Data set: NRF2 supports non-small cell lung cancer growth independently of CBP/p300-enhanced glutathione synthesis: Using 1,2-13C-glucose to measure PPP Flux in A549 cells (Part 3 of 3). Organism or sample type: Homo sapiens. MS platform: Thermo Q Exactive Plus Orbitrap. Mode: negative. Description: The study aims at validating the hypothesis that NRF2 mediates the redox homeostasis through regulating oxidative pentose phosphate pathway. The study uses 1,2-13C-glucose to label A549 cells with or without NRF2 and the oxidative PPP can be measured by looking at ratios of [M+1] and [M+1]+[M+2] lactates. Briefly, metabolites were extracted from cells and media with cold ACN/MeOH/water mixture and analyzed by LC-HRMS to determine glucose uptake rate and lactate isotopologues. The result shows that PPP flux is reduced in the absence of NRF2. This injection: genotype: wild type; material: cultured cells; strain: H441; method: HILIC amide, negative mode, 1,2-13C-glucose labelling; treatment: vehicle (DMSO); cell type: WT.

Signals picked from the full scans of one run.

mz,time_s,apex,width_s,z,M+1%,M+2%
134.046,196,1.5e6,2,-,-,-
117.018,196,1.5e6,13,-,-,-
145.061,196,1.4e6,3,-,-,-
72.942,196,1.2e6,7,-,-,-
246.135,196,9.6e5,2,1,13,-
116.034,196,8.1e5,17,-,-,-
171.077,196,4.5e5,16,-,-,-
146.045,196,4.4e5,11,-,-,-
233.060,196,3.7e5,3,1,20,-
526.166,196,2.3e6,4,-,-,-
130.888,196,4.4e5,10,-,-,-
286.141,197,4.2e5,2,-,-,-
79.956,197,4.0e5,2,-,-,-
96.921,197,4.5e6,17,-,-,-
92.033,197,3.6e6,1,-,-,-
148.990,197,3.0e6,2,1,5,-
160.841,197,6.0e5,7,-,-,-
103.002,197,4.5e5,6,-,-,-
169.061,197,3.3e5,14,-,-,-
148.006,197,4.7e6,2,1,7,-
178.017,197,4.4e6,2,1,7,4
263.023,197,3.9e6,1,1,12,4
96.968,197,3.5e6,3,-,-,-
145.013,197,3.5e6,2,1,7,-
144.029,197,2.1e6,2,-,-,-
227.067,197,2.1e6,3,1,12,-
125.000,197,2.0e6,2,-,-,-
150.997,197,1.9e6,2,-,-,-
115.020,197,1.9e6,2,-,-,-
160.061,197,1.8e6,2,-,-,-
127.007,197,1.5e6,2,-,-,-
190.017,197,1.4e6,2,-,-,-
218.103,197,1.2e6,2,1,16,-
175.024,197,1.1e6,1,-,-,-
159.029,197,1.0e6,2,-,-,-
192.024,197,9.2e5,2,1,15,-
162.067,197,8.4e5,3,-,-,-
527.169,197,8.3e5,3,-,-,-
220.110,197,7.8e5,2,-,-,-
70.029,197,7.7e5,2,-,-,-
257.151,197,7.6e5,2,-,-,-
131.034,197,6.7e5,16,-,-,-
208.061,197,6.6e5,2,-,-,-
112.039,197,6.0e5,3,-,-,-
222.044,197,5.7e5,2,-,-,-
120.011,197,5.6e5,2,-,-,-
114.023,197,5.6e5,2,-,-,-
100.003,197,5.5e5,3,-,-,-
129.004,197,5.2e5,2,-,-,-
112.014,197,5.1e5,31,-,-,-
203.056,197,4.6e5,3,-,-,-
183.077,197,4.3e5,3,-,-,-
114.046,197,3.8e5,1,-,-,-
116.030,197,3.6e5,3,-,-,-
214.108,197,3.6e5,2,-,-,-
163.024,197,3.5e5,2,-,-,-
142.050,197,3.5e5,14,-,-,-
241.119,197,3.4e5,2,-,-,-
129.018,197,3.4e5,3,-,-,-
243.045,197,3.2e5,3,-,-,-
83.013,197,3.2e5,1,-,-,-
137.986,197,1.6e6,2,-,-,-
115.003,197,1.5e6,3,-,-,-
117.026,197,1.3e6,2,-,-,-
228.975,197,1.2e6,2,-,-,-
100.039,197,1.1e6,2,-,-,-
131.009,197,5.6e5,2,-,-,-
116.006,197,5.0e5,2,-,-,-
117.009,197,3.5e5,3,-,-,-
244.119,197,3.0e5,3,-,-,-
251.014,198,2.2e6,1,-,-,-
226.968,198,2.1e6,2,-,-,-
229.155,198,9.1e5,3,-,-,-
222.011,198,8.2e5,2,-,-,-
306.953,198,7.3e5,2,-,-,-
136.060,198,6.4e5,2,-,-,-
235.045,198,5.6e5,2,-,-,-
237.052,198,5.1e5,1,-,-,-
217.034,198,5.1e5,1,-,-,-
192.998,198,4.6e5,1,-,-,-
251.005,198,4.3e5,2,-,-,-
80.964,198,3.2e5,2,-,-,-
253.012,198,3.1e5,1,-,-,-
111.055,198,3.1e5,2,-,-,-
132.867,198,3.5e6,2,-,-,-
250.082,198,1.6e6,1,1,29,-
268.801,198,1.6e6,2,-,-,-
252.089,198,1.1e6,2,1,26,-
304.946,198,1.1e6,2,-,-,-
260.150,198,1.1e6,2,-,-,-
152.883,198,1.0e6,7,-,-,-
150.886,198,1.0e6,8,-,-,-
270.976,198,9.5e5,1,-,-,-
224.018,198,9.5e5,2,-,-,-
265.066,198,8.4e5,2,-,-,-
88.003,198,7.1e5,4,-,-,-
346.872,198,6.7e5,5,-,-,-
132.945,198,6.0e5,1,-,-,-
80.974,198,6.0e5,4,-,-,-
272.983,198,5.7e5,1,-,-,-
